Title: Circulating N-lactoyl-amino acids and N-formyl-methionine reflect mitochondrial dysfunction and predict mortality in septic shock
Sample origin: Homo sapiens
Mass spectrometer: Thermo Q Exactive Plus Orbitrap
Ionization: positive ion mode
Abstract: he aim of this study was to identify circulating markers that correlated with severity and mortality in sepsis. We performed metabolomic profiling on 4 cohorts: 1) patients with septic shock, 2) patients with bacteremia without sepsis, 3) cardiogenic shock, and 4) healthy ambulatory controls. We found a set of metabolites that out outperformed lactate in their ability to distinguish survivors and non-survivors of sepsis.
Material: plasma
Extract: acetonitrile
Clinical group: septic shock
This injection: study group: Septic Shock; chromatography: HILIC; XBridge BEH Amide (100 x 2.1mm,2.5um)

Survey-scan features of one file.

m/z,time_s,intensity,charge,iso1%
456.332,224,1.9e6,1,30
113.060,225,4.1e6,1,5
169.061,225,1.6e6,1,9
130.061,226,9.8e6,1,4
271.092,226,1.6e6,1,10
255.227,227,3.9e7,1,12
121.028,227,5.0e6,1,7
196.060,227,2.1e6,1,9
175.075,228,4.4e6,1,13
147.080,228,2.8e6,1,10
472.152,228,2.0e6,1,20
201.033,231,2.9e6,1,6
162.055,232,6.6e6,1,10
137.046,232,2.4e6,1,5
257.226,232,1.7e6,1,20
122.081,232,1.6e6,1,4
246.170,233,2.9e6,1,12
525.330,242,5.6e6,1,23
522.154,242,5.0e6,1,26
118.123,242,4.0e6,1,6
476.337,242,1.7e6,1,31
159.092,243,1.7e6,1,10
249.061,243,1.5e6,1,12
87.055,243,1.5e6,-,-
205.097,244,6.1e7,1,12
188.071,244,4.0e7,1,12
227.079,244,7.4e6,1,11
409.187,244,1.4e6,1,24
259.050,246,5.8e7,1,8
175.071,246,2.6e7,1,6
243.053,246,4.5e6,1,12
472.102,246,2.9e6,1,21
118.065,246,2.0e6,1,11
296.070,246,1.9e6,1,12
281.031,246,1.8e6,-,-
166.086,247,2.2e8,1,10
121.084,247,8.0e6,1,4
131.049,247,2.1e6,1,9
149.060,247,1.9e6,1,10
120.081,248,9.9e7,1,0
235.173,248,3.9e7,1,11
209.092,248,1.6e7,1,10
103.054,248,7.3e6,1,8
192.105,248,5.9e6,1,9
231.074,248,5.5e6,1,11
175.079,248,3.7e6,1,6
192.065,248,3.3e6,1,12
593.333,248,1.8e6,1,35
107.049,248,1.5e6,1,7
281.113,249,6.3e6,1,14
303.095,249,5.7e6,1,12
646.416,249,1.4e6,1,39
232.154,250,4.7e6,1,13
86.096,251,5.3e6,-,-
591.317,251,3.7e6,1,34
446.259,251,1.7e6,1,17
246.108,253,6.4e6,1,9
402.233,254,2.5e6,1,16
132.102,255,1.2e8,1,0
86.096,255,3.6e7,1,6
133.105,255,8.1e6,1,3
358.207,255,2.8e6,1,15
257.074,256,3.9e6,1,9
314.181,256,2.9e6,1,13
115.087,256,2.6e6,1,5
188.067,256,2.1e6,1,6
353.219,257,2.0e6,2,44
267.059,259,7.6e6,1,10
202.119,260,6.2e6,1,9
503.114,260,4.1e6,1,21
270.155,260,3.2e6,1,10
253.128,260,3.2e6,1,9
94.065,260,1.6e6,1,6
245.077,260,1.5e6,1,11
481.132,261,1.8e7,1,21
536.181,261,1.5e7,1,26
241.070,261,1.3e7,2,21
133.061,261,8.9e6,1,5
558.163,261,3.5e6,1,28
276.180,261,2.3e6,1,14
364.098,261,2.1e6,1,13
220.118,262,3.9e6,1,9
242.100,262,2.3e6,1,11
143.081,262,2.1e6,1,7
244.064,262,1.5e6,-,-
594.234,262,1.4e6,1,29
246.108,263,1.6e7,1,10
209.102,263,3.1e6,1,9
132.102,267,7.6e7,1,0
86.096,267,3.4e7,1,0
408.084,267,5.5e6,1,20
133.105,267,5.0e6,1,3
84.081,267,4.6e6,1,6
87.100,267,2.0e6,-,-
221.045,267,1.7e6,1,7
130.086,268,3.4e7,1,6
172.097,268,2.8e6,1,9
148.097,268,2.6e6,1,7
348.104,268,2.5e6,1,13
88.076,268,1.5e6,1,5
104.107,269,6.6e6,-,-
86.060,269,2.6e6,-,-
244.079,271,6.1e6,1,9
175.058,271,1.8e6,1,6
146.081,272,7.3e6,1,7
168.063,272,6.3e6,1,8
139.050,272,4.6e6,1,6
221.158,273,2.8e7,1,11
150.058,273,2.3e7,1,5
218.139,273,8.6e6,1,10
133.032,273,6.2e6,1,5
158.118,273,4.3e6,1,8
104.053,273,2.2e6,-,-
262.038,275,1.7e6,1,10
481.132,277,7.4e7,1,21
241.070,277,6.0e7,2,20
242.068,277,5.2e6,2,22
503.114,277,4.0e6,1,20
374.035,277,1.6e6,1,16
235.165,279,4.0e7,1,11
261.181,279,2.2e7,1,13
221.186,279,1.3e7,1,11
257.147,279,6.9e6,1,11
86.096,279,2.8e6,-,-
283.163,279,1.7e6,1,11
118.086,280,3.7e8,1,0
144.102,280,1.3e8,1,0
119.090,280,2.0e7,1,2
145.105,280,9.2e6,1,3
247.201,280,7.9e6,1,12
140.068,280,6.9e6,1,4
287.196,280,5.1e6,-,-
166.084,280,1.7e6,1,8
553.207,280,1.6e6,1,32
536.181,281,1.4e7,1,24
558.162,281,5.5e6,1,27
176.139,283,6.7e6,1,8
147.084,283,5.0e6,1,16
148.096,283,4.9e6,-,-
202.155,283,3.8e6,1,10
177.134,283,2.3e6,1,6
146.081,285,1.3e8,1,7
643.379,285,1.7e6,1,35
104.107,286,3.3e8,1,0
148.097,286,8.8e7,1,6
105.110,286,1.7e7,1,2
100.076,286,9.8e6,1,5
265.176,286,8.0e6,1,13
411.049,286,2.4e6,1,9
291.191,286,2.3e6,1,16
119.049,286,1.7e6,1,9
182.081,287,6.4e7,1,10
165.055,287,1.1e7,1,10
136.076,287,1.1e7,1,9
147.044,287,1.5e6,1,10
138.055,290,5.5e7,1,7
174.087,290,6.1e6,1,7
490.174,290,3.7e6,1,22
123.044,290,3.6e6,1,8
72.081,290,3.1e6,-,-
486.187,290,3.1e6,1,27
512.156,290,2.0e6,1,22
246.108,290,2.0e6,1,11
180.049,291,3.8e6,-,-
110.060,291,2.0e6,-,-
203.053,292,9.2e6,-,-
119.016,292,1.5e6,1,4
162.076,293,1.9e7,1,6
72.081,293,1.8e7,1,5
160.097,293,7.8e6,1,7
220.129,293,4.3e6,1,7
158.067,293,3.3e6,1,5
155.081,293,1.7e6,1,6
315.105,293,1.4e6,1,13
126.022,294,3.8e7,1,2
262.165,294,4.1e6,1,13
212.103,294,2.8e6,1,10
259.086,295,1.1e7,1,9
148.004,295,2.7e6,1,3
171.076,297,3.8e6,1,7
169.986,297,1.4e6,-,-
104.071,298,1.6e7,1,4
204.123,299,5.6e8,1,10
207.142,299,7.8e7,1,10
226.105,299,5.3e6,1,10
85.028,299,5.3e6,1,4
205.121,299,1.7e6,-,-
229.155,300,5.8e7,1,12
130.086,301,1.7e7,1,6
70.065,301,9.9e6,1,9
508.150,301,6.8e6,1,23
141.066,301,4.1e6,-,-
467.177,301,3.2e6,1,21
525.176,301,2.0e6,1,29
84.081,301,1.9e6,-,-
514.192,303,1.4e8,1,25
321.133,303,8.7e7,1,19
612.229,303,8.1e7,1,30
303.122,303,2.3e7,1,19
137.071,303,1.6e7,1,7
207.065,303,1.0e7,-,-
555.218,303,4.9e6,-,-
626.244,303,4.2e6,-,-
338.160,303,2.9e6,1,21
159.044,303,2.7e6,1,11
275.128,303,1.9e6,-,-
530.131,303,1.8e6,1,29
175.108,303,1.7e6,-,-
116.071,304,5.7e8,1,0
519.147,304,1.3e8,1,26
117.074,304,3.2e7,1,2
453.161,304,2.3e7,1,21
70.065,304,1.2e7,1,8
535.121,304,9.8e6,1,28
458.192,304,2.8e6,1,27
241.155,305,5.7e6,1,12
173.092,305,3.5e6,1,8
182.081,307,6.2e6,1,10
249.065,307,5.1e6,1,8
205.068,307,4.2e6,1,7
186.112,307,4.1e6,1,8
104.107,307,2.1e6,-,-
271.047,307,1.8e6,-,-
182.048,307,1.6e6,-,-
203.053,308,7.4e7,1,7
141.066,308,2.3e7,1,6
231.055,308,2.2e7,1,7
162.076,308,1.8e7,1,6
147.047,308,1.8e7,1,6
248.149,308,1.4e7,1,12
282.120,308,1.3e7,1,12
198.087,308,6.0e6,1,9
244.079,308,4.0e6,1,10
188.128,308,2.5e6,1,9
277.139,308,2.0e6,1,13
316.107,308,1.7e6,-,-
204.087,308,1.5e6,-,-
209.073,309,3.9e7,1,0
157.061,309,7.4e6,1,6
204.134,309,3.4e6,1,9
208.069,309,2.6e6,-,-
161.092,309,2.5e6,1,5
250.099,309,2.3e6,-,-
541.129,309,1.6e6,1,20
198.097,311,8.3e6,1,7
204.118,311,4.4e6,-,-
180.087,311,4.0e6,1,7
186.107,311,2.0e6,-,-
247.092,312,2.7e7,1,10
414.053,312,1.1e7,1,15
104.071,314,8.1e6,1,4
164.092,314,4.7e6,1,6
402.054,314,2.3e6,1,15
286.120,314,1.8e6,-,-
184.058,314,1.6e6,-,-
277.089,314,1.6e6,-,-
146.092,315,7.8e6,1,6
106.086,315,6.3e6,1,4
263.074,315,3.3e6,1,9
230.096,315,2.0e6,1,11
413.141,316,2.1e6,1,15
269.124,318,8.2e6,1,11
280.139,318,2.3e6,1,12
169.036,319,1.3e7,1,5
131.118,319,1.3e7,1,6
122.081,319,5.6e6,1,4
114.091,319,3.9e6,1,6
267.109,319,1.4e6,-,-
90.055,320,3.9e6,-,-
295.129,320,3.2e6,-,-
417.198,320,1.6e6,1,17
219.027,321,2.9e6,1,6
453.162,322,4.6e6,1,20
143.082,322,2.7e6,1,6
225.047,322,1.6e6,-,-
181.037,325,7.2e6,1,7
179.982,325,1.9e6,-,-
156.042,325,1.5e6,-,-
316.920,326,2.3e6,1,7
218.943,326,1.8e6,-,-
274.852,327,2.2e6,-,-
136.940,328,2.7e8,1,2
234.917,328,1.3e8,1,4
332.894,328,1.0e8,1,7
176.875,328,7.0e7,1,1
430.871,328,2.0e7,1,9
528.848,328,1.6e7,1,12
290.884,328,1.4e7,1,4
626.825,328,1.1e7,1,13
372.829,328,7.6e6,1,6
470.806,328,3.6e6,1,7
192.907,328,2.9e6,-,-
724.802,328,2.7e6,1,15
238.913,328,2.0e6,-,-
764.737,328,1.9e6,1,27
568.783,328,1.8e6,1,15
140.936,328,1.6e6,-,-
666.760,329,3.0e6,1,24
336.890,329,2.9e6,1,6
334.874,329,2.2e6,1,6
628.803,329,1.7e6,1,9
530.827,329,1.6e6,1,10
93.065,331,6.6e6,-,-
119.925,331,2.5e6,-,-
168.977,332,5.5e7,-,-
94.930,332,3.0e7,-,-
364.931,332,1.3e7,1,4
266.954,332,1.1e7,1,2
170.975,332,8.2e6,-,-
96.928,332,4.8e6,-,-
462.908,332,3.4e6,1,6
560.885,332,3.3e6,-,-
658.862,332,2.6e6,-,-
132.066,332,2.1e6,-,-
361.921,332,2.1e6,-,-
322.920,332,2.0e6,-,-
263.944,332,1.8e6,-,-
165.967,333,8.5e6,1,4
298.990,333,3.1e6,-,-
90.055,333,2.6e6,-,-
396.967,333,2.5e6,-,-
170.033,334,5.5e7,1,4
132.077,334,3.9e7,1,5
207.989,334,2.7e7,1,5
173.052,334,9.8e6,-,-
135.096,334,6.4e6,1,5
211.007,334,4.4e6,-,-
305.965,334,4.2e6,-,-
152.022,334,3.4e6,-,-
246.004,334,2.5e6,1,8
338.002,334,2.3e6,-,-
114.032,336,2.1e7,1,3
170.092,336,2.2e6,-,-
209.125,338,8.6e7,1,6
140.995,338,4.3e6,1,4
151.144,339,2.4e7,1,8
76.076,339,1.8e7,1,3
96.928,339,3.5e6,-,-
171.169,340,4.1e8,1,7
162.113,340,2.8e8,1,8
165.131,340,7.1e6,1,7
120.066,340,6.0e6,1,5
170.163,340,4.1e6,-,-
332.274,340,2.7e6,-,-
341.330,340,2.1e6,-,-
172.166,340,1.5e6,-,-
160.901,341,6.5e6,-,-
177.160,341,4.9e6,-,-
200.068,342,5.0e7,1,7
193.151,342,2.5e7,1,7
144.928,342,2.1e7,-,-
202.969,342,1.7e7,-,-
120.966,342,1.3e7,-,-
153.158,342,8.5e6,-,-
242.962,342,6.5e6,-,-
129.066,342,5.9e6,-,-
300.946,342,4.0e6,-,-
98.058,342,3.6e6,-,-
218.943,342,3.0e6,-,-
164.029,342,2.7e6,-,-
78.956,342,2.6e6,-,-
151.048,342,1.9e6,-,-
125.021,342,1.8e6,-,-
284.972,343,3.3e7,-,-
191.114,343,6.9e6,-,-
448.978,343,5.6e6,1,12
137.029,343,2.4e6,-,-
175.140,345,3.9e6,1,6
530.981,345,3.4e6,1,17
104.988,345,2.8e6,-,-
612.984,345,1.6e6,1,16
124.073,346,2.1e7,1,5
102.091,346,1.9e7,1,5
122.010,346,1.3e7,-,-
286.016,346,9.3e6,1,5
140.047,346,6.6e6,1,7
120.003,346,6.2e6,-,-
284.009,346,4.4e6,-,-
254.983,346,3.3e6,1,8
450.022,346,3.1e6,-,-
269.012,346,2.9e6,-,-
203.176,346,2.9e6,-,-
532.025,346,2.8e6,-,-
368.019,346,2.5e6,-,-
186.987,346,2.2e6,-,-
186.987,346,2.2e6,-,-
225.157,346,1.9e6,-,-
268.979,346,1.7e6,-,-
614.028,346,1.7e6,-,-
187.003,346,1.7e6,-,-
309.977,346,1.6e6,-,-
843.020,347,1.0e7,1,22
925.023,347,4.3e6,-,-
731.996,347,3.2e6,-,-
104.995,347,2.9e6,-,-
204.013,347,1.8e6,-,-
448.015,347,1.5e6,-,-
350.993,348,2.4e6,-,-
271.002,350,6.5e6,-,-
772.997,350,2.1e6,1,23
